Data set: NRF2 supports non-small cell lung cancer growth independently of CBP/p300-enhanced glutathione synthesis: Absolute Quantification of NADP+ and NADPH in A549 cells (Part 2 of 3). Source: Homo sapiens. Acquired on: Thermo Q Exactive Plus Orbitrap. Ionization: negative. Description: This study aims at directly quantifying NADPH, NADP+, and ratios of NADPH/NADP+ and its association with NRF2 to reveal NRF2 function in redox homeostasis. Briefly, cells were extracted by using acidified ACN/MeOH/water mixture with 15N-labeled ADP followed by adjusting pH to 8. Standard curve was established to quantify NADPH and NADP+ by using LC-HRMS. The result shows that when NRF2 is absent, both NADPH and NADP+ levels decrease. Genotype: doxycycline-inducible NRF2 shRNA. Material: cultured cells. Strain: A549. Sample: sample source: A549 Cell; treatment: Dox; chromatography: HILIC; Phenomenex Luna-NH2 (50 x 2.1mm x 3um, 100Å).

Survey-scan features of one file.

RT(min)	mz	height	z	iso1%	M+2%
3.00	174.041	2.1e6	-	-	-
3.02	141.017	4.3e7	1	4	-
3.03	172.958	1.1e7	-	-	-
3.03	61.989	2.6e6	-	-	-
3.04	154.948	1.8e7	1	0	-
3.04	210.029	3.7e6	1	5	1
3.04	78.959	3.1e6	-	-	-
3.04	232.925	3.1e6	-	-	-
3.04	127.002	3.1e6	-	-	-
3.07	174.041	5.6e7	1	10	1
3.09	127.002	2.9e6	-	-	-
3.09	141.017	4.2e7	-	-	-
3.10	606.076	4.2e6	1	18	5
3.11	161.046	2.7e6	1	7	-
3.12	147.030	2.1e6	1	6	-
3.12	61.018	2.2e6	-	-	-
3.13	133.015	1.2e8	1	5	1
3.13	115.004	8.2e6	1	5	1
3.13	117.020	4.1e6	-	-	-
3.13	71.014	2.7e6	-	-	-
3.14	60.017	2.7e6	1	3	-
3.15	565.049	3.7e6	1	17	5
3.17	201.114	1.5e7	1	11	1
3.17	127.002	2.9e6	-	-	-
3.17	183.103	2.0e6	1	10	-
3.18	154.948	1.4e7	1	0	-
3.20	145.015	4.1e6	1	6	1
3.21	129.020	2.8e6	1	5	1
3.22	96.960	4.2e6	-	-	-
3.24	61.018	2.4e6	-	-	-
3.24	60.017	2.1e6	-	-	-
3.25	154.948	1.6e7	-	-	-
3.25	61.989	2.1e6	-	-	-
3.28	127.002	2.8e6	-	-	-
3.28	154.948	1.6e7	-	-	-
3.30	61.018	2.4e6	-	-	-
3.31	141.017	4.1e7	-	-	-
3.31	172.958	1.2e7	-	-	-
3.31	232.925	3.5e6	-	-	-
3.31	232.979	2.8e6	-	-	-
3.34	96.970	6.3e6	-	-	-
3.34	127.002	2.8e6	-	-	-
3.36	165.020	2.7e6	-	-	-
3.37	96.970	1.9e7	-	-	-
3.37	78.959	2.1e7	-	-	-
3.38	141.017	3.7e7	1	4	-
3.38	165.020	3.2e6	1	8	-
3.38	127.002	2.5e6	-	-	-
3.38	145.015	4.7e6	1	6	1
3.38	101.025	2.2e6	1	4	-
3.39	234.914	7.6e6	-	-	-
3.39	252.925	4.3e6	-	-	-
3.39	312.891	2.0e6	-	-	-
3.41	78.959	9.0e7	-	-	-
3.41	96.970	9.5e7	1	0	-
3.42	78.959	1.1e8	-	-	-
3.42	112.938	3.0e6	-	-	-
3.44	78.959	1.1e8	1	0	1
3.45	96.970	1.1e8	1	0	1
3.45	194.947	3.9e7	1	0	2
3.45	176.936	1.2e7	1	0	1
3.45	292.924	1.1e7	1	0	3
3.45	174.947	8.6e6	-	-	-
3.45	178.973	7.6e6	1	2	1
3.45	216.929	4.9e6	-	-	-
3.45	60.017	2.8e6	-	-	-
3.46	254.959	3.9e6	1	5	2
3.48	78.959	9.9e7	-	-	-
3.48	196.895	3.2e6	-	-	-
3.49	236.903	5.8e6	-	-	-
3.51	254.914	4.4e6	-	-	-
3.51	78.959	5.7e7	-	-	-
3.51	96.970	5.7e7	-	-	-
3.51	314.881	2.6e6	-	-	-
3.52	234.914	9.3e6	-	-	-
3.52	294.881	2.5e6	-	-	-
3.52	252.925	5.3e6	-	-	-
3.52	312.891	2.7e6	-	-	-
3.52	330.902	2.0e6	1	15	8
3.53	145.015	2.4e6	1	6	-
3.54	96.970	2.5e7	-	-	-
3.55	141.017	3.6e7	-	-	-
3.56	61.018	2.1e6	-	-	-
3.57	127.002	2.4e6	-	-	-
3.58	154.948	1.4e7	-	-	-
3.59	78.959	9.8e6	-	-	-
3.60	61.018	2.2e6	-	-	-
3.64	141.017	3.7e7	-	-	-
3.65	127.002	2.5e6	-	-	-
3.66	154.948	1.5e7	-	-	-
3.66	99.926	3.3e6	-	-	-
3.66	61.018	2.0e6	-	-	-
3.66	194.906	2.1e7	-	-	-
3.66	116.929	1.1e7	1	0	3
3.66	195.906	3.4e6	1	8	3
3.66	176.896	2.4e6	-	-	-
3.66	60.017	2.1e6	-	-	-
3.67	78.959	4.1e6	-	-	-
3.67	272.883	5.2e6	-	-	-
3.68	141.017	3.6e7	-	-	-
3.68	99.926	3.1e6	-	-	-
3.68	78.959	3.9e6	-	-	-
3.69	61.018	2.2e6	-	-	-
3.71	154.948	1.6e7	-	-	-
3.71	127.002	2.4e6	-	-	-
3.73	78.959	2.9e6	-	-	-
3.73	82.954	2.2e6	-	-	-
3.76	154.948	1.7e7	-	-	-
3.76	61.018	2.1e6	-	-	-
3.78	78.959	2.3e6	-	-	-
3.78	61.018	2.1e6	-	-	-
3.78	127.002	2.3e6	-	-	-
3.80	141.017	3.6e7	-	-	-
3.80	154.948	1.9e7	1	0	-
3.80	303.084	2.9e6	1	11	2
3.80	155.947	2.0e6	-	-	-
3.81	61.018	2.1e6	-	-	-
3.85	127.002	2.3e6	-	-	-
3.85	61.018	2.1e6	-	-	-
3.86	60.017	2.0e6	-	-	-
3.87	154.948	1.7e7	-	-	-
3.88	191.020	1.2e7	1	6	1
3.90	141.017	3.4e7	1	4	-
3.90	61.018	2.0e6	-	-	-
3.90	127.002	2.2e6	-	-	-
3.95	141.017	3.3e7	-	-	-
3.95	127.002	2.2e6	-	-	-
3.97	154.948	1.8e7	-	-	-
3.97	127.002	2.2e6	-	-	-
3.97	141.017	3.4e7	1	4	-
3.97	61.018	2.1e6	-	-	-
4.06	127.002	2.2e6	-	-	-
4.08	154.948	1.8e7	-	-	-
4.08	141.017	3.3e7	-	-	-
4.08	61.018	2.0e6	-	-	-
4.11	141.017	3.4e7	1	5	-
4.11	154.948	1.7e7	-	-	-
4.11	127.002	2.1e6	-	-	-
4.12	173.009	2.2e6	1	6	1
4.14	127.002	2.3e6	-	-	-
4.19	141.017	3.4e7	-	-	-
4.19	61.018	2.0e6	-	-	-
4.24	127.002	2.1e6	-	-	-
4.28	141.017	3.3e7	1	4	-
4.30	154.948	1.8e7	1	0	7
4.30	61.018	2.0e6	-	-	-
4.32	154.948	1.7e7	-	-	-
4.32	61.018	2.1e6	-	-	-
4.35	127.002	2.0e6	-	-	-
4.36	154.948	1.8e7	1	0	7
4.37	141.017	3.5e7	1	4	-
4.38	127.002	2.0e6	-	-	-
4.44	127.002	2.1e6	-	-	-
4.45	141.017	3.3e7	-	-	-
4.45	154.948	1.7e7	-	-	-
4.49	141.017	3.3e7	-	-	-
4.49	154.948	1.9e7	-	-	-
4.49	127.002	2.0e6	-	-	-
4.49	155.947	2.0e6	-	-	-
4.53	154.948	1.6e7	-	-	-
4.53	61.018	2.0e6	-	-	-
4.55	141.017	3.3e7	-	-	-
4.61	61.018	2.0e6	-	-	-
4.63	141.017	3.3e7	-	-	-
4.63	154.948	1.7e7	-	-	-
4.63	127.002	2.1e6	-	-	-
4.66	61.018	2.1e6	-	-	-
4.68	141.017	3.5e7	1	4	-
4.70	141.017	3.4e7	1	4	-
4.71	154.948	2.0e7	-	-	-
4.71	155.947	2.0e6	-	-	-
4.71	61.018	2.1e6	-	-	-
4.72	302.052	2.8e6	1	11	2
4.72	342.045	2.2e6	-	-	-
4.73	320.063	1.0e7	1	12	2
4.74	141.017	3.3e7	-	-	-
4.74	127.002	2.0e6	-	-	-
4.75	60.017	2.0e6	-	-	-
4.76	61.018	2.1e6	-	-	-
4.76	141.017	3.3e7	-	-	-
4.77	154.948	1.7e7	-	-	-
4.80	127.002	2.0e6	-	-	-
4.82	154.948	1.7e7	-	-	-
4.85	141.017	3.4e7	1	4	-
4.87	141.017	3.5e7	1	5	-
4.87	154.948	1.8e7	-	-	-
4.89	61.018	2.1e6	-	-	-
4.89	127.002	2.0e6	-	-	-
4.91	141.017	3.4e7	-	-	-
4.97	141.017	3.3e7	-	-	-
4.98	154.948	1.7e7	-	-	-
5.00	61.018	2.1e6	-	-	-
5.02	141.017	3.4e7	1	5	-
5.04	154.948	1.7e7	1	0	-
5.07	154.948	1.8e7	-	-	-
5.12	154.948	1.8e7	-	-	-
5.13	141.017	3.5e7	1	4	-
5.13	61.018	2.1e6	-	-	-
5.18	141.017	3.2e7	-	-	-
5.18	154.948	1.9e7	-	-	-
